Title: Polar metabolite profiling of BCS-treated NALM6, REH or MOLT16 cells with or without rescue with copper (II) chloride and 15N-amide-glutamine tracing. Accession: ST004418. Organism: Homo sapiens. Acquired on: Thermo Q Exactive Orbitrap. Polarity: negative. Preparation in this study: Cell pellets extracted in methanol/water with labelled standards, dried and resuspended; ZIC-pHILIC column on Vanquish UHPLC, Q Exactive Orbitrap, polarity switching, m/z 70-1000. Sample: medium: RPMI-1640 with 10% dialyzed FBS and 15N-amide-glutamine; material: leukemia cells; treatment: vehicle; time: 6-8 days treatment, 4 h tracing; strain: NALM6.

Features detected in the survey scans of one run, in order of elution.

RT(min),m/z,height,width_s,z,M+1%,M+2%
7.03,260.970,1.8e5,3,-,-,-
7.03,174.042,1.7e5,6,-,-,-
7.03,432.921,1.7e5,7,-,-,-
7.03,258.977,1.6e5,5,-,-,-
7.05,122.026,2.5e5,12,-,-,-
7.08,217.021,1.1e6,16,-,-,-
7.08,277.009,6.9e5,19,1,19,-
7.08,157.125,5.9e5,89,-,-,-
7.08,246.024,5.6e5,6,-,-,-
7.08,349.015,2.9e5,7,-,-,-
7.08,286.920,2.3e5,6,-,-,-
7.08,226.998,2.3e5,10,-,-,-
7.08,84.333,2.1e5,6,-,-,-
7.08,261.011,1.9e5,6,-,-,-
7.08,306.967,1.8e5,5,-,-,-
7.08,458.904,1.8e5,13,-,-,-
7.08,106.997,1.4e5,7,-,-,-
7.08,277.018,1.4e5,25,-,-,-
7.08,271.035,1.3e5,13,-,-,-
7.10,395.170,3.5e5,6,-,-,-
7.10,116.073,1.0e6,21,-,-,-
7.10,122.087,9.3e5,22,-,-,-
7.10,106.042,8.1e5,6,-,-,-
7.10,726.994,7.5e5,13,-,-,-
7.10,115.078,3.7e5,77,-,-,-
7.10,187.023,3.6e5,9,-,-,-
7.10,101.061,2.1e5,43,-,-,-
7.10,135.988,1.7e5,15,-,-,-
7.10,97.041,1.4e5,37,-,-,-
7.10,132.058,1.4e5,4,-,-,-
7.10,363.017,1.4e5,9,-,-,-
7.10,124.053,1.4e5,9,-,-,-
7.10,183.014,1.3e5,9,-,-,-
7.13,553.006,4.2e5,11,-,-,-
7.13,537.011,3.9e5,17,1,23,-
7.13,201.027,3.7e5,21,-,-,-
7.13,129.057,2.1e5,41,-,-,-
7.13,199.024,1.4e5,7,-,-,-
7.15,780.949,2.6e5,13,-,-,-
7.18,355.053,1.5e6,6,1,14,4
7.18,337.042,4.9e5,6,1,13,-
7.18,141.019,2.3e5,12,-,-,-
7.18,384.975,2.1e5,12,-,-,-
7.20,163.026,2.2e6,13,-,-,-
7.20,121.031,9.2e5,106,-,-,-
7.20,120.072,6.7e5,19,-,-,-
7.20,189.005,3.2e5,15,-,-,-
7.20,87.885,2.3e5,6,-,-,-
7.20,153.993,1.9e5,13,-,-,-
7.20,527.026,1.7e5,7,-,-,-
7.22,335.044,3.9e5,6,-,-,-
7.22,261.043,2.1e5,6,-,-,-
7.23,363.039,2.2e6,3,-,-,-
7.23,426.938,1.5e6,4,1,16,15
7.23,247.027,1.5e6,3,-,-,-
7.23,323.063,1.2e6,11,1,11,-
7.23,273.977,9.7e5,3,1,17,9
7.23,555.021,9.1e5,10,1,24,-
7.23,303.975,8.8e5,3,-,-,-
7.23,382.966,5.6e5,13,1,17,-
7.23,261.982,5.4e5,3,-,-,-
7.23,134.051,4.6e5,12,-,-,-
7.23,362.043,4.6e5,10,-,-,-
7.23,213.993,4.0e5,6,-,-,-
7.23,231.990,4.0e5,3,-,-,-
7.23,321.985,3.8e5,4,-,-,-
7.23,254.016,3.7e5,12,-,-,-
7.23,289.038,3.7e5,3,-,-,-
7.23,728.993,3.7e5,7,1,36,-
7.23,378.989,3.6e5,10,1,17,-
7.23,246.031,3.2e5,2,-,-,-
7.23,231.983,3.2e5,4,-,-,-
7.23,205.987,3.1e5,6,-,-,-
7.23,233.982,3.0e5,7,-,-,-
7.23,291.054,2.9e5,7,-,-,-
7.23,782.946,2.5e5,13,-,-,-
7.23,277.996,2.4e5,4,-,-,-
7.23,227.006,2.3e5,3,-,-,-
7.23,245.982,2.1e5,4,-,-,-
7.23,390.049,1.9e5,10,-,-,-
7.23,307.048,1.9e5,7,-,-,-
7.23,319.049,1.9e5,3,-,-,-
7.23,244.974,1.8e5,4,-,-,-
7.23,412.958,1.8e5,6,-,-,-
7.23,277.944,1.8e5,6,-,-,-
7.23,217.987,1.7e5,9,-,-,-
7.23,171.068,1.6e5,9,-,-,-
7.23,274.057,1.6e5,4,-,-,-
7.23,231.033,1.6e5,3,-,-,-
7.23,351.960,1.5e5,9,-,-,-
7.23,381.049,1.4e5,7,-,-,-
7.23,244.008,1.4e5,10,-,-,-
7.23,201.114,1.4e5,7,-,-,-
7.24,386.973,2.4e5,9,-,-,-
7.25,116.037,3.5e5,13,-,-,-
7.25,155.048,1.8e5,10,-,-,-
7.27,321.002,2.4e6,11,-,-,-
7.27,119.037,2.0e6,10,1,4,-
7.27,121.001,1.8e6,13,-,-,-
7.27,366.996,9.8e5,10,-,-,-
7.27,158.016,9.2e5,6,-,-,-
7.27,367.990,8.9e5,10,-,-,-
7.27,207.052,7.6e5,13,-,-,-
7.27,71.014,7.0e5,18,-,-,-
7.27,365.015,4.5e5,9,-,-,-
7.27,203.038,4.0e5,6,-,-,-
7.27,256.047,3.9e5,9,-,-,-
7.27,365.011,3.5e5,8,-,-,-
7.27,291.009,3.2e5,10,-,-,-
7.27,291.036,3.0e5,12,-,-,-
7.27,247.047,2.4e5,25,-,-,-
7.27,381.032,2.2e5,10,-,-,-
7.27,192.053,2.2e5,10,-,-,-
7.27,193.036,2.2e5,12,-,-,-
7.27,221.031,2.0e5,10,-,-,-
7.27,108.005,1.8e5,34,-,-,-
7.27,189.042,1.7e5,16,-,-,-
7.27,169.016,1.6e5,21,-,-,-
7.27,364.961,1.6e5,9,-,-,-
7.27,91.250,1.5e5,10,-,-,-
7.27,215.068,1.5e5,12,-,-,-
7.29,364.967,4.8e5,10,-,-,-
7.29,288.976,4.1e5,4,-,-,-
7.29,231.052,3.3e5,13,-,-,-
7.29,292.012,2.3e5,11,-,-,-
7.30,161.011,1.4e6,12,-,-,-
7.30,165.998,1.3e6,13,1,8,-
7.30,335.063,1.2e6,11,1,14,5
7.30,172.027,9.0e5,12,-,-,-
7.30,140.001,7.4e5,10,-,-,-
7.30,217.036,6.7e5,12,-,-,-
7.30,142.016,5.6e5,12,-,-,-
7.30,112.990,5.5e5,4,-,-,-
7.30,518.964,4.7e5,9,-,-,-
7.30,203.021,4.5e5,10,-,-,-
7.30,557.018,3.9e5,9,-,-,-
7.30,333.047,3.7e5,10,-,-,-
7.30,353.037,3.0e5,7,-,-,-
7.30,187.026,2.9e5,12,-,-,-
7.30,249.062,2.9e5,12,-,-,-
7.30,287.041,2.9e5,13,1,21,-
7.30,141.021,2.8e5,9,-,-,-
7.30,235.047,2.6e5,11,-,-,-
7.30,72.993,2.5e5,15,-,-,-
7.30,364.042,2.5e5,7,-,-,-
7.30,322.997,2.3e5,10,-,-,-
7.30,393.050,2.0e5,8,-,-,-
7.30,381.971,2.0e5,8,-,-,-
7.30,122.008,1.9e5,12,-,-,-
7.30,201.983,1.9e5,12,-,-,-
7.30,289.057,1.7e5,11,-,-,-
7.30,333.028,1.6e5,6,-,-,-
7.30,125.004,1.5e5,12,-,-,-
7.30,364.802,1.5e5,10,-,-,-
7.30,365.175,1.5e5,11,-,-,-
7.30,219.016,1.4e5,13,-,-,-
7.30,447.060,1.4e5,9,-,-,-
7.30,368.982,1.4e5,10,-,-,-
7.32,263.041,1.9e5,10,-,-,-
7.32,579.001,1.4e5,10,-,-,-
7.32,304.068,1.3e6,9,1,14,-
7.32,241.021,9.9e5,10,1,10,6
7.32,150.003,6.9e5,12,-,-,-
7.32,197.032,5.0e5,10,-,-,-
7.32,126.021,1.9e5,22,-,-,-
7.32,202.037,1.9e5,9,-,-,-
7.32,171.043,1.8e5,12,-,-,-
7.32,180.032,1.3e5,15,-,-,-
7.34,230.011,2.1e6,10,1,15,9
7.35,124.000,1.9e6,13,-,-,-
7.35,275.022,9.5e5,8,1,9,-
7.35,174.042,3.3e5,24,-,-,-
7.35,407.065,2.7e5,8,-,-,-
7.35,245.031,2.6e5,13,-,-,-
7.35,360.027,2.4e5,6,-,-,-
7.35,132.032,2.3e5,59,-,-,-
7.35,274.482,2.0e5,12,-,-,-
7.35,273.062,2.0e5,16,-,-,-
7.35,373.022,1.9e5,8,-,-,-
7.35,317.052,1.8e5,19,-,-,-
7.35,188.021,1.8e5,10,-,-,-
7.35,423.060,1.6e5,9,-,-,-
7.35,504.082,1.3e5,9,-,-,-
7.37,361.023,9.8e5,6,1,12,-
7.37,315.018,3.3e5,7,-,-,-
7.37,307.068,2.8e5,11,-,-,-
7.37,99.009,2.0e6,25,1,5,-
7.37,94.981,1.0e6,6,-,-,-
7.37,112.990,7.9e5,7,-,-,-
7.37,187.099,4.0e5,16,-,-,-
7.37,593.960,3.9e5,12,1,21,-
7.37,294.994,3.6e5,15,-,-,-
7.37,296.476,3.3e5,10,2,21,-
7.37,152.997,2.2e5,13,-,-,-
7.37,191.028,1.9e5,13,-,-,-
7.37,113.998,1.6e5,7,-,-,-
7.37,151.063,1.6e5,18,-,-,-
7.37,465.071,1.6e5,12,-,-,-
7.37,183.014,1.5e5,13,-,-,-
7.37,199.992,1.4e5,21,-,-,-
